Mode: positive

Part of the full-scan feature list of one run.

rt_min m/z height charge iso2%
19.20 156.981 9.1e0 - -
19.20 337.830 5.1e0 - -
19.21 297.101 2.9e1 - -
19.21 289.862 9.8e0 - -
19.21 392.921 7.2e0 - -
19.21 179.005 7.1e0 - -
19.23 281.072 2.4e1 - -
19.23 113.972 1.4e1 - -
19.23 420.811 4.1e0 - -
19.25 154.980 2.4e1 - -
19.25 142.969 1.3e1 - -
19.27 100.966 1.5e1 - -
19.27 186.001 1.2e1 - -
19.28 298.100 8.1e0 - -
19.30 103.970 1.0e1 - -
19.30 153.973 6.1e0 - -
19.32 451.776 7.6e0 - -
19.35 154.976 2.5e1 - -
19.35 384.858 9.8e0 - -
19.38 294.872 6.1e0 - -
19.40 102.971 1.0e1 - -
19.40 105.966 4.1e0 - -
19.42 128.959 2.6e1 - -
